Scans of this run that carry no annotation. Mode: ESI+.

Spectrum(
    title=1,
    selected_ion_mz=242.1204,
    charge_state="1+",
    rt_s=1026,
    mzs=[225.158,224.204,214.233,200.076,197.031,196.122,183.140,182.059,139.145,123.088],
    intensities=[413,999,111,223,123,139,170,933,98,106]
)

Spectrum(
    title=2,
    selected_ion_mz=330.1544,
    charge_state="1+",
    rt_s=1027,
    mzs=[313.113,312.193,311.238,272.176,270.199,269.290,255.075,207.186,187.146,185.981],
    intensities=[494,146,236,138,113,183,126,999,111,401]
)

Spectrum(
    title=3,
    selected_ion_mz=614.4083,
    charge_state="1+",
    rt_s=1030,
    mzs=[597.361,596.432,595.462,585.405,584.325,579.368,415.176],
    intensities=[999,261,71,78,120,172,319]
)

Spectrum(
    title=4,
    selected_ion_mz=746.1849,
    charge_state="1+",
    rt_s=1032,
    mzs=[400.985,359.028,355.070,341.017,299.061,285.010,281.051,266.999,225.043,223.064],
    intensities=[85,135,999,169,298,297,412,126,183,395]
)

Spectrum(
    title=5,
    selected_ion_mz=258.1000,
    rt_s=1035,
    mzs=[241.095,240.214,230.091,223.250,216.924,213.051,210.191,199.024,193.964,189.938],
    intensities=[999,848,120,81,81,84,77,514,88,383]
)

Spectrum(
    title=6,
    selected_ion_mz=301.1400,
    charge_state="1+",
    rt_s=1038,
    mzs=[292.128,287.711,284.250,283.170,255.152,245.201,240.212,165.029,148.937,113.135],
    intensities=[108,141,211,268,188,268,999,93,89,112]
)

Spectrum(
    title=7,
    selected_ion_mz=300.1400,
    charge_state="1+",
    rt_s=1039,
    mzs=[283.081,282.179,270.197,265.280,258.992,255.051,254.190,240.945,237.193,167.945],
    intensities=[999,418,156,566,451,335,156,155,170,197]
)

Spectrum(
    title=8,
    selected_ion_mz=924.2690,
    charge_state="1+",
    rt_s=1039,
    mzs=[429.089,359.029,355.070,341.018,299.061,285.010,281.051,266.999,223.064,149.045],
    intensities=[115,315,999,422,247,283,260,198,130,145]
)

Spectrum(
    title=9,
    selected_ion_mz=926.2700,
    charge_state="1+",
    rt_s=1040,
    mzs=[359.029,357.068,356.071,355.070,343.017,341.017,299.063,285.010,281.050,149.044],
    intensities=[376,519,488,999,207,421,275,292,364,237]
)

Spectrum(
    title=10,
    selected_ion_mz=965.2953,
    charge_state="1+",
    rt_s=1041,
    mzs=[948.738,947.710,946.701,939.140,907.475,905.421,904.644,873.761,796.087,723.349],
    intensities=[538,999,682,275,247,408,234,261,334,421]
)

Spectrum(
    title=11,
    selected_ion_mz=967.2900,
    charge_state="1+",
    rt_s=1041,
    mzs=[949.868,949.242,935.924,929.613,925.603,900.418,748.421,591.411,501.344,230.820],
    intensities=[898,786,703,644,718,999,673,794,659,554]
)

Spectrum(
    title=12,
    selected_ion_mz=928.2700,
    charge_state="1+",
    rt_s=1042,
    mzs=[893.020,891.981,433.071,432.098,431.000,430.051,428.934,373.053,357.046,354.960],
    intensities=[999,255,230,353,603,340,243,229,242,182]
)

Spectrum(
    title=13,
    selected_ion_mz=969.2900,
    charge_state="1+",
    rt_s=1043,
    mzs=[954.118,952.896,950.855,852.796,780.624,715.296,429.028,356.040,300.202,238.109],
    intensities=[999,577,323,413,381,331,289,506,514,319]
)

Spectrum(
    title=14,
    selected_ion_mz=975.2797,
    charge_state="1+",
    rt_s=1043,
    mzs=[963.724,959.023,957.605,915.686,873.119,827.934,826.210,742.915,640.106,503.191],
    intensities=[298,999,449,327,283,185,207,202,228,202]
)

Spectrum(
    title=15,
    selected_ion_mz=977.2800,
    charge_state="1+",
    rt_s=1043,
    mzs=[961.005,958.636,951.001,939.344,917.479,600.456,479.223,475.055,461.274,400.987],
    intensities=[700,615,645,725,999,742,666,800,881,768]
)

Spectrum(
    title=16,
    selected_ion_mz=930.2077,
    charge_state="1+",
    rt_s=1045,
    mzs=[896.213],
    intensities=[999]
)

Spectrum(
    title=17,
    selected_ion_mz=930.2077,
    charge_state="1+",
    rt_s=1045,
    mzs=[895.257,894.607,893.330,433.107,432.084,431.086,430.129,359.127,358.073,357.102],
    intensities=[999,419,180,468,335,383,130,229,209,338]
)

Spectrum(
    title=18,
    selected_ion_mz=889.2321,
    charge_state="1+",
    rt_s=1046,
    mzs=[872.541,871.602,870.619,829.609,807.654,804.306,701.774,439.226,429.027,354.963],
    intensities=[239,999,835,244,218,293,182,180,882,171]
)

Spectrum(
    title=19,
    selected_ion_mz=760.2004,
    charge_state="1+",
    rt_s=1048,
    mzs=[429.089,359.029,355.070,341.018,299.062,285.010,281.051,266.999,225.043,223.064],
    intensities=[133,173,999,216,325,237,454,110,163,449]
)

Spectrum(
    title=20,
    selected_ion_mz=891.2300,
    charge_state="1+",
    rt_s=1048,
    mzs=[874.843,873.460,856.100,760.802,638.698,599.024,430.999,429.167,359.057,355.121],
    intensities=[155,562,999,147,186,144,205,269,121,126]
)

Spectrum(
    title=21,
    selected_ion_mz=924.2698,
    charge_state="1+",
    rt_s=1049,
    mzs=[429.090,359.029,355.070,341.018,299.062,285.010,281.051,266.999,223.064,149.045],
    intensities=[136,271,999,383,190,325,246,156,133,107]
)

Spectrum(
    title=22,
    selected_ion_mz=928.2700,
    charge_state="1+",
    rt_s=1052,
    mzs=[893.207,433.083,432.062,431.057,430.095,429.075,373.081,357.062,356.110,355.135],
    intensities=[999,260,281,710,425,339,237,497,243,226]
)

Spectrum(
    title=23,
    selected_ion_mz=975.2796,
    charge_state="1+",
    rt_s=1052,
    mzs=[968.736,958.962,957.814,956.994,890.376,838.012,837.270,782.519,761.259,354.946],
    intensities=[646,559,999,830,518,646,509,763,590,556]
)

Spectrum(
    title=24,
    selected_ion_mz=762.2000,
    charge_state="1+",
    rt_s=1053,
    mzs=[357.068,356.070,355.070,301.059,299.061,285.010,283.049,281.051,225.045,223.064],
    intensities=[864,574,999,208,424,312,278,540,254,725]
)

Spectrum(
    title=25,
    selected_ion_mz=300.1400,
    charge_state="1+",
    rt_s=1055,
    mzs=[283.192,282.123,254.192,247.271,240.802,226.229,138.034,124.941,120.951,101.111],
    intensities=[999,806,77,95,82,84,95,180,133,77]
)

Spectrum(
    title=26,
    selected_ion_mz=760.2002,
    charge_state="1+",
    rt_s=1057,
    mzs=[429.089,359.029,355.070,341.018,299.062,285.010,281.051,266.999,225.043,223.064],
    intensities=[141,181,999,234,327,229,442,108,171,480]
)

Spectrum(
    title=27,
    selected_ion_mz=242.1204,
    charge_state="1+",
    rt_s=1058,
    mzs=[225.182,224.158,186.131,185.107,182.932,181.999,169.114,164.093,133.171,125.158],
    intensities=[253,999,78,84,86,844,205,92,73,81]
)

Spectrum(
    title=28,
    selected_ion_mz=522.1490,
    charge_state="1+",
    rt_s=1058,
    mzs=[415.037,359.029,344.977,341.018,326.966,299.062,281.051,221.084,149.045,147.066],
    intensities=[473,104,152,141,116,742,999,136,469,122]
)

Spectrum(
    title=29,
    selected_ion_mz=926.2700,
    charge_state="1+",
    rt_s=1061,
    mzs=[891.074,889.812,431.028,430.131,429.002,373.065,371.053,357.043,356.141,354.974],
    intensities=[999,218,472,380,490,136,305,132,233,274]
)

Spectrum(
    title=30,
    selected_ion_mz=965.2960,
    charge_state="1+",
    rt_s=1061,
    mzs=[948.632,947.625,946.610,930.188,929.427,708.094,707.226,634.136,338.326,337.054],
    intensities=[388,928,260,999,382,469,230,171,192,732]
)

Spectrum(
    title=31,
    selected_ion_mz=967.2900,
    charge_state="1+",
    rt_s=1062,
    mzs=[950.585,949.515,932.105,930.771,882.106,732.440,486.314,463.155,416.022,353.071],
    intensities=[117,626,999,155,267,168,123,188,156,263]
)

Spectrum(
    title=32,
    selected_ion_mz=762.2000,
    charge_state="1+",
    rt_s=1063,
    mzs=[357.068,356.071,355.070,299.061,285.010,283.048,282.051,281.051,225.047,223.064],
    intensities=[866,459,999,363,289,235,197,517,248,671]
)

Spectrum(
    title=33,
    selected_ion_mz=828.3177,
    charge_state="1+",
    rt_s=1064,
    mzs=[810.496,809.658,767.576,667.058,666.275,651.057,445.110,429.013,355.046,340.993],
    intensities=[72,69,62,392,88,101,99,999,111,74]
)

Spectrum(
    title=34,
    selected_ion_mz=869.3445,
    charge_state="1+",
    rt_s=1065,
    mzs=[852.696,851.771,850.736,825.609,809.480,754.988,737.595,636.385,365.083,227.254],
    intensities=[451,999,724,292,505,423,342,277,283,301]
)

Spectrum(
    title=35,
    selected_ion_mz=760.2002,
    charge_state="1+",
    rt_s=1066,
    mzs=[429.089,359.029,355.070,341.018,299.062,285.010,281.051,266.999,225.043,223.064],
    intensities=[114,121,999,165,335,259,421,110,164,430]
)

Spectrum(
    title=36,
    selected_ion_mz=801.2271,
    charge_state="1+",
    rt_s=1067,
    mzs=[783.758,782.572,766.961,741.712,741.041,712.602,684.740,548.326,353.251,325.187],
    intensities=[738,999,204,625,491,266,205,396,285,361]
)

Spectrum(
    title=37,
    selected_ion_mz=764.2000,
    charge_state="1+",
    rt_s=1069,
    mzs=[359.064,358.068,357.068,356.070,355.070,301.060,283.048,281.051,225.059,223.064],
    intensities=[303,393,999,458,418,282,394,320,326,436]
)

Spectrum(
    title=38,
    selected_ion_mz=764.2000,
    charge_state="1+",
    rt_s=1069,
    mzs=[375.135,374.072,373.052,372.079,371.058,359.048,358.088,357.044,356.057,355.094],
    intensities=[365,446,999,369,340,381,410,998,491,370]
)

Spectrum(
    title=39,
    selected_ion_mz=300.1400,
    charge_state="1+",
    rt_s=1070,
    mzs=[283.292,282.159,254.243,251.849,241.019,227.162,215.116,204.870,166.969,114.046],
    intensities=[440,999,324,125,94,129,116,206,125,66]
)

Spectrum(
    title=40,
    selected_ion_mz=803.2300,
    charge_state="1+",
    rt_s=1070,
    mzs=[785.859,784.808,743.760,718.332,670.270,634.284,543.584,443.177,413.339,355.289],
    intensities=[999,669,388,433,392,340,340,341,937,346]
)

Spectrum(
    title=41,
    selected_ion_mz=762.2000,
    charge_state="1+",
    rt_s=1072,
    mzs=[357.067,356.069,355.070,299.061,285.009,283.048,282.051,281.051,225.045,223.064],
    intensities=[928,510,999,441,411,303,207,544,328,774]
)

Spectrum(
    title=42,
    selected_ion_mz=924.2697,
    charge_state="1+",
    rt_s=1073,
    mzs=[906.728,889.112,519.032,503.075,445.078,429.013,371.080,355.073,341.014,281.067],
    intensities=[168,781,183,251,223,999,359,827,153,224]
)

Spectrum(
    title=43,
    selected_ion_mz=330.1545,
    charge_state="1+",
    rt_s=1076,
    mzs=[320.837,313.166,312.231,272.137,268.234,207.116,187.101,186.032,165.091,145.050],
    intensities=[68,225,136,137,185,999,101,318,88,78]
)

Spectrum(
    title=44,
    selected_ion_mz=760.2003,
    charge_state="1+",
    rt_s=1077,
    mzs=[429.088,359.029,355.070,341.017,299.062,285.010,281.051,266.999,225.043,223.064],
    intensities=[99,81,999,129,353,267,443,112,192,468]
)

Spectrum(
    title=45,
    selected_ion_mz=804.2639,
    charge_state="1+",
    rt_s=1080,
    mzs=[415.037,359.029,355.070,341.018,299.061,285.010,281.051,266.999,223.064,149.045],
    intensities=[146,328,999,470,289,319,418,145,150,198]
)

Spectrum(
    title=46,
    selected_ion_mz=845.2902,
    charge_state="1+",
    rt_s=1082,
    mzs=[836.092,827.665,826.667,787.646,785.745,771.594,760.155,750.231,601.540,241.117],
    intensities=[328,655,999,326,445,185,248,167,196,219]
)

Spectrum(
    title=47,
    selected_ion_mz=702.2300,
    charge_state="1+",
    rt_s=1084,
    mzs=[357.067,356.070,355.070,343.016,341.018,299.061,287.006,285.009,281.051,223.064],
    intensities=[999,497,802,189,250,239,176,286,240,277]
)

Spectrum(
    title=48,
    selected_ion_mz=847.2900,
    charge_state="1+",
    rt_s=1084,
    mzs=[831.573,828.733,789.096,787.531,761.680,601.591,599.484,539.334,399.108,309.385],
    intensities=[558,491,433,689,453,514,392,294,999,482]
)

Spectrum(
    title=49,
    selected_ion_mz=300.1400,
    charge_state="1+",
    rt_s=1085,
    mzs=[283.286,282.157,271.779,265.018,258.997,258.065,256.102,240.016,177.024,144.072],
    intensities=[999,544,160,150,192,453,126,413,274,183]
)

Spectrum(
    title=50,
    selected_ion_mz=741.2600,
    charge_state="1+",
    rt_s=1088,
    mzs=[724.401,723.514,722.522,682.854,681.326,678.242,672.912,655.885,653.497,309.265],
    intensities=[374,999,412,195,410,141,226,205,164,240]
)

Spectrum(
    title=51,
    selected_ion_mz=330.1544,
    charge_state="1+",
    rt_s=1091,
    mzs=[330.156,258.098,186.058,145.104],
    intensities=[999,21,208,124]
)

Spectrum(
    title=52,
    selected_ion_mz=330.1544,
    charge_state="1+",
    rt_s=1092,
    mzs=[313.203,312.328,302.803,293.830,272.098,270.153,268.280,207.090,185.950,169.045],
    intensities=[311,121,96,78,90,72,188,999,252,75]
)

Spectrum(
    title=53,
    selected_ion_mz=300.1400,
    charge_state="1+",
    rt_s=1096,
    mzs=[283.234,280.939,265.210,264.055,255.813,254.291,239.749,206.228,168.065,121.121],
    intensities=[999,134,196,86,485,183,121,211,305,123]
)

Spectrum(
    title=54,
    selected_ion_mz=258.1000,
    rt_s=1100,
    mzs=[241.143,240.122,228.277,224.079,198.909,189.965,184.040,173.109,171.112,135.073],
    intensities=[850,999,200,87,602,364,179,169,179,102]
)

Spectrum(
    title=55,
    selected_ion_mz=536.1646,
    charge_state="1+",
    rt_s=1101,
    mzs=[415.038,359.029,344.977,341.018,326.966,299.062,281.052,221.085,149.045,147.066],
    intensities=[567,119,177,163,120,732,999,143,501,133]
)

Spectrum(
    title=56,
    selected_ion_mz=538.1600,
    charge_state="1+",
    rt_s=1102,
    mzs=[417.035,346.974,301.059,300.062,299.062,283.049,282.052,281.051,151.042,149.045],
    intensities=[999,247,740,313,639,930,409,898,229,823]
)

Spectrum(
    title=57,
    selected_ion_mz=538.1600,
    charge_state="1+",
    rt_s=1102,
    mzs=[521.101,520.090,505.096,504.216,301.077,298.978,283.069,282.086,281.087],
    intensities=[999,120,498,64,32,35,157,66,123]
)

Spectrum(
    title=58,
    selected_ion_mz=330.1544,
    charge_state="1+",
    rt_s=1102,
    mzs=[330.155,258.098,186.058,145.104],
    intensities=[999,12,114,75]
)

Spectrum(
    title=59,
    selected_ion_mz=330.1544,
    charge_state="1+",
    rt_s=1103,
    mzs=[313.162,312.230,311.296,270.047,269.262,268.285,255.148,207.097,186.096,145.057],
    intensities=[261,109,89,159,106,209,87,999,384,88]
)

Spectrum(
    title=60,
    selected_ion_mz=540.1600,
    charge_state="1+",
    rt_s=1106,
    mzs=[419.033,417.035,303.057,301.059,285.046,284.049,283.049,282.052,151.042,149.045],
    intensities=[895,360,362,858,422,366,999,324,430,716]
)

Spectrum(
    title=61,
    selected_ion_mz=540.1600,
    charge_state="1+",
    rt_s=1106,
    mzs=[522.969,507.031,506.212,301.063,284.933,283.955,282.972,281.994,280.981],
    intensities=[999,495,52,26,61,50,133,32,30]
)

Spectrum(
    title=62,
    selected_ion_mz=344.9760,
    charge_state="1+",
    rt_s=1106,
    mzs=[327.037,307.324,304.051,301.962,283.887,271.268,255.034,213.191,193.203,178.978],
    intensities=[194,484,564,235,164,999,306,305,235,233]
)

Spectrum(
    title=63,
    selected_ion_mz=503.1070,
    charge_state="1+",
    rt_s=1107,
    mzs=[415.037,359.029,344.977,341.018,326.966,299.062,281.051,221.085,149.045,147.066],
    intensities=[569,176,392,227,276,652,859,262,999,254]
)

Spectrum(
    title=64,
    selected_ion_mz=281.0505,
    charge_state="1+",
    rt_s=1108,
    mzs=[266.991,265.063,263.044,207.221,206.157,189.038,179.232,178.221,151.120,134.921],
    intensities=[743,713,738,568,999,213,166,392,153,211]
)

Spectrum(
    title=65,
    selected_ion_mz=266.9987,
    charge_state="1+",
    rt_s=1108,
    mzs=[256.958,253.230,249.990,237.921,227.925,224.978,209.913,179.035,145.105,135.175],
    intensities=[76,58,98,362,999,218,87,107,97,55]
)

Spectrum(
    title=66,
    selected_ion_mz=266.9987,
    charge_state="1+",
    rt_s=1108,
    mzs=[250.979,249.175,221.019,211.268,176.182,170.006,169.194,139.152,135.033,129.063],
    intensities=[802,999,172,294,475,276,305,247,272,168]
)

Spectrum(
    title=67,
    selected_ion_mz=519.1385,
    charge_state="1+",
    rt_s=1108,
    mzs=[415.037,359.029,344.977,341.018,326.966,299.062,281.051,221.084,149.045,147.066],
    intensities=[282,126,254,170,184,761,999,145,701,183]
)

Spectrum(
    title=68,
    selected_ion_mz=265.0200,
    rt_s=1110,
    mzs=[254.966,250.973,247.242,223.916,209.122,206.101,188.890,162.983,127.008,122.971],
    intensities=[606,177,999,96,121,127,127,502,99,91]
)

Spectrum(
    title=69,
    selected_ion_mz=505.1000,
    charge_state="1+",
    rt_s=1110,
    mzs=[417.036,346.974,328.963,301.059,299.062,283.049,281.051,151.042,149.045,147.066],
    intensities=[546,332,227,376,341,498,425,304,999,282]
)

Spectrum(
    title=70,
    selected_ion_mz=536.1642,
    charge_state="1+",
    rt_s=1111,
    mzs=[415.037,359.029,344.977,341.018,326.966,299.062,281.051,221.084,149.045,147.066],
    intensities=[579,118,178,164,118,745,999,147,534,135]
)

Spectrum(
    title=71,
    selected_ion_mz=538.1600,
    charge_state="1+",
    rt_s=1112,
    mzs=[417.035,343.016,301.059,300.062,299.062,283.049,282.052,281.051,151.042,149.045],
    intensities=[981,241,838,306,643,999,429,919,248,870]
)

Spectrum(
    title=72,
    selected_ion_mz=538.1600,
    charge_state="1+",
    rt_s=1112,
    mzs=[521.073,520.203,505.048,504.146,301.006,299.040,283.034,282.012,281.035],
    intensities=[999,84,509,37,24,36,138,53,95]
)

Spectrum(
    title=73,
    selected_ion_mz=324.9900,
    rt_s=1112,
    mzs=[324.987,309.963],
    intensities=[999,7]
)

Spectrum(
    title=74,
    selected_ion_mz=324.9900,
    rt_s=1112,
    mzs=[307.347,306.290,279.253,267.091,265.054,247.144,238.229,237.126,136.926,107.106],
    intensities=[999,160,321,244,406,201,146,259,170,270]
)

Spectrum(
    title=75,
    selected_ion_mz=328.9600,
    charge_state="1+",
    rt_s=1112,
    mzs=[328.963,326.952,312.938,297.917,296.909,248.982,217.856,201.178],
    intensities=[999,9,12,6,8,8,6,6]
)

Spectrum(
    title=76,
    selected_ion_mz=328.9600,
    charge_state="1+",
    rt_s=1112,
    mzs=[320.910,311.038,295.037,268.939,255.209,253.247,205.175,150.994,137.164,97.950],
    intensities=[232,488,668,999,311,253,220,291,195,619]
)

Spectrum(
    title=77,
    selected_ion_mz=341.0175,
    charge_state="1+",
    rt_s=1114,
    mzs=[327.046,326.098,325.030,323.290,322.313,299.262,281.032,267.082,209.035,123.110],
    intensities=[122,746,999,194,49,60,84,57,169,48]
)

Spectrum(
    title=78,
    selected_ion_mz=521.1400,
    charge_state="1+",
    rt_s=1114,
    mzs=[505.063,504.093,503.422,417.050,301.042,300.072,299.008,282.991,281.958,281.012],
    intensities=[999,67,33,33,54,40,53,249,107,240]
)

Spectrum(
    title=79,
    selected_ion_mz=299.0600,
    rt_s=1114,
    mzs=[271.139,248.980,237.923,227.926,202.240,131.931,113.920,110.114],
    intensities=[241,325,462,999,237,659,830,269]
)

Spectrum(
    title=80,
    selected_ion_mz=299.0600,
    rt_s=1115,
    mzs=[283.176,281.222,263.248,257.109,253.264,239.160,225.239,212.036,211.110,143.062],
    intensities=[686,999,200,615,511,323,209,186,152,148]
)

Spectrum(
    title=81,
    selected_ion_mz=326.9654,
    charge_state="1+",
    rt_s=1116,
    mzs=[318.196,309.272,295.270,291.188,284.009,253.040,252.097,251.051,123.016,121.046],
    intensities=[471,999,248,633,412,821,482,301,403,296]
)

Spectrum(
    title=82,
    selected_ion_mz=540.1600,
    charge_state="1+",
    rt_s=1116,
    mzs=[419.033,303.057,302.059,301.059,285.045,284.049,283.049,281.052,151.042,149.045],
    intensities=[834,269,263,691,378,327,999,271,502,617]
)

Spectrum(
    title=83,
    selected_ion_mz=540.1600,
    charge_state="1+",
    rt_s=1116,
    mzs=[523.115,522.360,507.077,506.101,301.045,285.028,284.140,283.112,282.069,281.128],
    intensities=[999,122,509,37,38,61,60,152,48,40]
)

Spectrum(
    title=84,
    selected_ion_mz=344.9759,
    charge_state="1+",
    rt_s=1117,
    mzs=[328.141,327.222,317.974,303.976,285.182,279.822,212.033,182.876,137.063,101.097],
    intensities=[133,371,107,999,111,145,211,120,146,183]
)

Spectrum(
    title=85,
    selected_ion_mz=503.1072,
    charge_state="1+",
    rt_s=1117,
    mzs=[415.037,359.029,344.976,341.018,326.966,299.062,281.051,221.084,149.045,147.066],
    intensities=[536,175,400,219,279,621,843,268,999,270]
)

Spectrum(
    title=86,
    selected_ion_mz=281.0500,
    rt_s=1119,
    mzs=[281.052,263.224,253.155,245.259,235.201,223.237,207.075,206.051,205.130,149.940],
    intensities=[123,999,98,217,200,95,606,243,206,241]
)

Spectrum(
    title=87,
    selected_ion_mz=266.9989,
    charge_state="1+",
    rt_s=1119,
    mzs=[237.921,227.926,224.979,223.978,209.914,183.092,179.035,145.104,129.073,122.060],
    intensities=[488,999,232,61,105,28,113,132,25,55]
)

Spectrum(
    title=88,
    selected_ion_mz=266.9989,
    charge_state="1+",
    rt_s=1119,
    mzs=[249.214,225.247,221.082,211.117,207.109,176.220,169.135,129.039,122.979,122.005],
    intensities=[999,217,141,183,287,276,209,133,362,146]
)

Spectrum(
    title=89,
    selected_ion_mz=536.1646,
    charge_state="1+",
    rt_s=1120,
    mzs=[415.037,359.029,344.977,341.018,326.966,299.062,281.051,221.085,149.045,147.066],
    intensities=[538,128,164,157,112,726,999,140,493,130]
)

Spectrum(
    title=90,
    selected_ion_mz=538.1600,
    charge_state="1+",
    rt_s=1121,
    mzs=[417.035,346.973,301.059,300.061,299.061,283.048,282.052,281.051,149.045,147.066],
    intensities=[999,240,801,280,679,955,404,812,897,225]
)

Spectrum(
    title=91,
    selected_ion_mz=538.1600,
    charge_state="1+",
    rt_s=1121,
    mzs=[521.047,505.080,504.243,417.151,301.106,299.074,283.049,281.987,281.068],
    intensities=[999,478,32,23,33,30,140,49,102]
)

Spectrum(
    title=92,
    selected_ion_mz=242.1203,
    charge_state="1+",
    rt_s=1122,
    mzs=[225.135,224.100,206.133,200.962,183.119,181.951,172.094,171.024,170.099,144.086],
    intensities=[185,651,101,122,127,999,112,86,87,100]
)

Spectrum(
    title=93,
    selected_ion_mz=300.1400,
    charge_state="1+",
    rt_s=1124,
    mzs=[283.082,282.098,276.818,265.180,258.940,258.189,228.013,226.107,167.897,159.059],
    intensities=[999,445,145,284,179,146,175,117,136,118]
)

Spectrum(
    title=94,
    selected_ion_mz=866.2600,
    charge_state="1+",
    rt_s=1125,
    mzs=[831.196,817.201,816.257,505.102,447.107,445.035,357.025,356.085,355.031,281.009],
    intensities=[425,787,340,342,225,222,647,546,999,211]
)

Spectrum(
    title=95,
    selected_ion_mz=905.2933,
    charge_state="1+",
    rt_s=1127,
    mzs=[888.654,887.634,886.676,878.302,845.383,831.703,775.391,756.749,635.475,341.369],
    intensities=[387,999,350,74,126,98,86,134,99,192]
)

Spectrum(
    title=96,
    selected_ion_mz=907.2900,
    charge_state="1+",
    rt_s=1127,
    mzs=[890.754,889.692,888.595,876.282,834.483,773.708,772.925,429.301,355.989,355.018],
    intensities=[215,999,439,257,210,194,207,311,231,200]
)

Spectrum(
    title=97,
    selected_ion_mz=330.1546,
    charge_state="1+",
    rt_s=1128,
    mzs=[313.083,312.214,311.207,272.129,270.135,269.295,268.179,255.040,207.070,186.101],
    intensities=[332,240,95,112,105,97,192,93,999,324]
)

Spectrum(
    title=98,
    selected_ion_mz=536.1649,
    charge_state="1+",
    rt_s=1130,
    mzs=[415.037,359.029,344.977,341.018,326.966,299.062,281.051,221.085,149.045,147.066],
    intensities=[569,124,173,166,122,773,999,142,537,130]
)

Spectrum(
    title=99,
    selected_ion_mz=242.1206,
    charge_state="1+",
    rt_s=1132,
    mzs=[233.209,225.164,224.136,223.141,200.183,199.089,183.005,182.088,169.132,154.170],
    intensities=[137,346,999,350,333,205,90,913,100,155]
)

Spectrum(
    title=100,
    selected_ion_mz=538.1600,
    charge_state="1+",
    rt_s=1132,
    mzs=[417.035,346.974,301.059,300.062,299.062,283.048,282.052,281.051,151.042,149.045],
    intensities=[999,260,806,300,735,996,394,870,255,904]
)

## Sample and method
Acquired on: LTQ Velos ETD
Study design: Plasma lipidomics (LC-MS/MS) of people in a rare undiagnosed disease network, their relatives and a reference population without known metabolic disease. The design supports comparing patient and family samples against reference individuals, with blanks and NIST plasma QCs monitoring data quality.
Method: LC-MS/MS lipidomics positive mode
Run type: blank
Data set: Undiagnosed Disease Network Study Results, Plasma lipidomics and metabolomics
